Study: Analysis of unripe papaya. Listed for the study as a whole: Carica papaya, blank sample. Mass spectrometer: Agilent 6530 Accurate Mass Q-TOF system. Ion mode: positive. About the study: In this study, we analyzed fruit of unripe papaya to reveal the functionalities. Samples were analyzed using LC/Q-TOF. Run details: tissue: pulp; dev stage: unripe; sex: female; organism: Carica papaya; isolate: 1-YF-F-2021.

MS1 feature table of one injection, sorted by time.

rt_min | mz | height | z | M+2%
18.10 | 395.071 | 2.1e3 | - | -
18.11 | 168.051 | 2.3e3 | - | -
18.12 | 143.003 | 1.9e3 | - | -
18.13 | 158.000 | 1.7e3 | - | -
18.15 | 97.969 | 2.3e3 | - | -
18.18 | 223.989 | 1.9e3 | - | -
18.21 | 149.953 | 1.9e3 | - | -
18.25 | 923.012 | 1.7e3 | - | -
18.27 | 141.958 | 5.6e3 | - | -
18.32 | 151.035 | 4.9e3 | - | -
18.41 | 112.007 | 1.6e3 | - | -
18.42 | 168.049 | 2.8e3 | - | -
18.44 | 125.986 | 3.7e3 | - | -
18.46 | 239.187 | 5.2e3 | 2 | -
18.46 | 477.369 | 5.3e3 | 1 | -
18.47 | 121.051 | 5.5e3 | - | -
18.48 | 396.187 | 3.0e3 | - | -
18.48 | 158.965 | 2.9e3 | - | -
18.48 | 97.969 | 1.7e3 | - | -
18.49 | 482.307 | 1.7e3 | - | -
18.49 | 143.001 | 2.6e3 | - | -
18.51 | 223.989 | 1.7e3 | - | -
18.52 | 112.008 | 1.8e3 | - | -
18.52 | 163.132 | 1.6e3 | - | -
18.54 | 149.952 | 1.7e3 | - | -
18.54 | 223.986 | 1.6e3 | - | -
18.56 | 168.051 | 2.5e3 | - | -
18.58 | 922.010 | 4.5e3 | - | -
18.58 | 158.002 | 1.8e3 | - | -
18.60 | 223.990 | 1.7e3 | - | -
18.60 | 158.004 | 1.6e3 | - | -
18.62 | 121.051 | 3.1e3 | - | -
18.66 | 923.013 | 1.8e3 | - | -
18.70 | 240.197 | 1.8e3 | 2 | -
18.71 | 479.384 | 1.6e3 | - | -
18.75 | 223.987 | 1.6e3 | - | -
18.82 | 111.010 | 2.0e3 | - | -
18.82 | 324.202 | 1.8e3 | - | -
18.83 | 149.953 | 2.0e3 | - | -
18.84 | 141.958 | 5.7e3 | - | -
18.84 | 125.986 | 4.1e3 | - | -
18.85 | 223.989 | 1.7e3 | - | -
18.89 | 182.976 | 1.6e3 | - | -
18.93 | 158.002 | 1.8e3 | - | -
18.94 | 112.008 | 1.7e3 | - | -
18.98 | 112.005 | 1.8e3 | - | -
19.05 | 223.987 | 2.0e3 | - | -
19.08 | 149.952 | 1.7e3 | - | -
19.10 | 403.259 | 3.4e3 | - | -
19.12 | 143.004 | 2.2e3 | - | -
19.14 | 182.187 | 2.9e3 | - | -
19.14 | 223.988 | 1.7e3 | - | -
19.16 | 112.006 | 2.1e3 | - | -
19.19 | 168.050 | 2.8e3 | - | -
19.20 | 383.262 | 1.7e3 | - | -
19.23 | 182.189 | 1.6e3 | - | -
19.31 | 121.051 | 5.2e3 | - | -
19.33 | 127.024 | 4.6e3 | - | -
19.35 | 149.045 | 5.5e3 | - | -
19.35 | 149.952 | 1.7e3 | - | -
19.37 | 158.966 | 2.6e3 | - | -
19.39 | 122.964 | 2.3e3 | - | -
19.41 | 182.973 | 1.6e3 | - | -
19.49 | 121.051 | 2.6e3 | - | -
19.54 | 923.017 | 1.7e3 | - | -
19.58 | 121.051 | 4.4e3 | - | -
19.58 | 112.007 | 2.2e3 | - | -
19.60 | 111.010 | 1.9e3 | - | -
19.61 | 97.969 | 1.8e3 | - | -
19.66 | 108.074 | 1.6e3 | - | -
19.69 | 151.033 | 3.8e3 | - | -
19.70 | 180.159 | 5.8e3 | - | -
19.71 | 185.114 | 3.1e3 | - | -
19.71 | 158.002 | 1.6e3 | - | -
19.73 | 101.096 | 4.7e3 | - | -
19.73 | 197.117 | 1.9e3 | - | -
19.76 | 112.007 | 1.8e3 | - | -
19.77 | 149.953 | 1.7e3 | - | -
19.78 | 923.011 | 1.8e3 | - | -
19.83 | 143.001 | 2.1e3 | - | -
19.87 | 241.204 | 5.1e3 | - | -
19.88 | 241.702 | 1.7e3 | - | -
19.88 | 158.966 | 2.3e3 | - | -
19.90 | 171.102 | 2.1e3 | - | -
19.91 | 223.990 | 1.8e3 | - | -
19.97 | 111.012 | 1.6e3 | - | -
19.98 | 223.988 | 1.8e3 | - | -
19.98 | 410.202 | 3.9e3 | 1 | -
20.07 | 112.007 | 1.9e3 | - | -
20.09 | 158.002 | 1.6e3 | - | -
20.12 | 84.960 | 3.1e3 | - | -
20.14 | 223.989 | 2.1e3 | - | -
20.15 | 125.987 | 3.8e3 | - | -
20.15 | 168.051 | 2.7e3 | - | -
20.17 | 143.001 | 2.1e3 | - | -
20.17 | 127.026 | 3.3e3 | - | -
20.20 | 309.228 | 2.9e3 | 1 | -
20.20 | 224.186 | 2.3e3 | - | -
20.25 | 223.989 | 1.8e3 | - | -
20.26 | 359.046 | 3.4e3 | 1 | 66
20.27 | 107.073 | 2.5e3 | - | -
20.34 | 121.051 | 5.0e3 | - | -
20.39 | 158.967 | 2.2e3 | - | -
20.42 | 129.053 | 2.6e3 | - | -
20.46 | 122.964 | 1.7e3 | - | -
20.54 | 183.078 | 3.8e3 | - | -
20.55 | 111.010 | 1.9e3 | - | -
20.58 | 121.051 | 2.7e3 | - | -
20.61 | 168.050 | 2.6e3 | - | -
20.62 | 143.001 | 2.3e3 | - | -
20.71 | 158.967 | 2.0e3 | - | -
20.71 | 112.005 | 1.9e3 | - | -
20.72 | 223.989 | 2.1e3 | - | -
20.73 | 111.006 | 1.9e3 | - | -
20.74 | 97.967 | 1.6e3 | - | -
20.76 | 107.067 | 1.8e3 | - | -
20.77 | 122.960 | 1.8e3 | - | -
20.78 | 183.096 | 3.8e3 | - | -
20.78 | 200.122 | 2.2e3 | - | -
20.78 | 183.099 | 2.7e3 | - | -
20.80 | 125.982 | 3.6e3 | - | -
20.80 | 168.046 | 2.7e3 | - | -
20.81 | 141.958 | 5.3e3 | - | -
20.81 | 158.962 | 2.1e3 | - | -
20.81 | 125.984 | 3.1e3 | - | -
20.82 | 143.000 | 2.3e3 | - | -
20.85 | 107.070 | 1.6e3 | - | -
20.87 | 223.985 | 1.8e3 | - | -
20.91 | 142.998 | 2.1e3 | - | -
20.93 | 125.987 | 3.8e3 | - | -
20.96 | 168.049 | 2.8e3 | - | -
20.97 | 342.264 | 3.0e3 | 1 | -
20.97 | 121.051 | 2.5e3 | - | -
20.98 | 112.006 | 2.2e3 | - | -
21.04 | 161.096 | 2.4e3 | - | -
21.06 | 158.966 | 1.9e3 | - | -
21.14 | 127.023 | 4.5e3 | - | -
21.16 | 187.224 | 2.9e3 | - | -
21.20 | 121.051 | 4.7e3 | - | -
21.20 | 158.966 | 2.4e3 | - | -
21.22 | 111.010 | 2.4e3 | - | -
21.23 | 107.070 | 1.8e3 | - | -
21.24 | 168.050 | 2.7e3 | - | -
21.26 | 223.988 | 2.1e3 | - | -
21.37 | 112.007 | 1.8e3 | - | -
21.38 | 149.952 | 1.7e3 | - | -
21.42 | 223.988 | 1.9e3 | - | -
21.44 | 922.010 | 4.0e3 | - | -
21.49 | 111.008 | 1.7e3 | - | -
21.51 | 112.007 | 1.9e3 | - | -
21.51 | 171.149 | 1.9e3 | - | -
21.53 | 121.051 | 2.4e3 | - | -
21.56 | 373.061 | 3.5e3 | 1 | -
21.59 | 375.060 | 2.1e3 | - | -
21.59 | 122.964 | 1.8e3 | - | -
21.62 | 171.146 | 1.7e3 | - | -
21.66 | 158.966 | 1.8e3 | - | -
21.66 | 158.969 | 1.9e3 | - | -
21.70 | 163.074 | 1.9e3 | - | -
21.76 | 127.024 | 4.3e3 | - | -
21.77 | 151.035 | 5.3e3 | - | -
21.78 | 151.036 | 4.5e3 | - | -
21.78 | 84.960 | 3.2e3 | - | -
21.78 | 158.967 | 2.0e3 | - | -
21.84 | 151.037 | 4.5e3 | - | -
21.85 | 127.026 | 3.6e3 | - | -
21.86 | 122.966 | 1.9e3 | - | -
21.89 | 97.969 | 1.7e3 | - | -
21.95 | 223.989 | 2.0e3 | - | -
21.97 | 143.001 | 2.1e3 | - | -
22.01 | 121.051 | 2.9e3 | - | -
22.02 | 143.069 | 2.2e3 | - | -
22.02 | 223.988 | 1.8e3 | - | -
22.04 | 158.968 | 1.7e3 | - | -
22.04 | 239.131 | 1.6e3 | - | -
22.11 | 143.000 | 2.0e3 | - | -
22.13 | 175.096 | 5.2e3 | - | -
22.17 | 143.070 | 4.9e3 | 1 | -
22.18 | 111.043 | 2.7e3 | - | -
22.21 | 168.052 | 2.3e3 | - | -
22.22 | 151.037 | 4.1e3 | - | -
22.27 | 141.959 | 5.1e3 | - | -
22.27 | 112.007 | 1.6e3 | - | -
22.27 | 84.960 | 3.2e3 | - | -
22.27 | 97.969 | 1.7e3 | - | -
22.28 | 158.968 | 2.0e3 | - | -
22.28 | 223.989 | 2.0e3 | - | -
22.31 | 168.050 | 2.8e3 | - | -
22.34 | 143.000 | 2.4e3 | - | -
22.36 | 223.985 | 1.7e3 | - | -
22.37 | 127.021 | 3.8e3 | - | -
22.40 | 233.176 | 1.8e3 | - | -
22.44 | 158.967 | 1.6e3 | - | -
22.47 | 223.986 | 1.7e3 | - | -
22.47 | 111.010 | 2.2e3 | - | -
22.47 | 143.001 | 1.9e3 | - | -
22.47 | 112.006 | 1.9e3 | - | -
22.49 | 163.074 | 1.6e3 | - | -
22.49 | 246.242 | 1.8e3 | - | -
22.51 | 151.035 | 4.7e3 | - | -
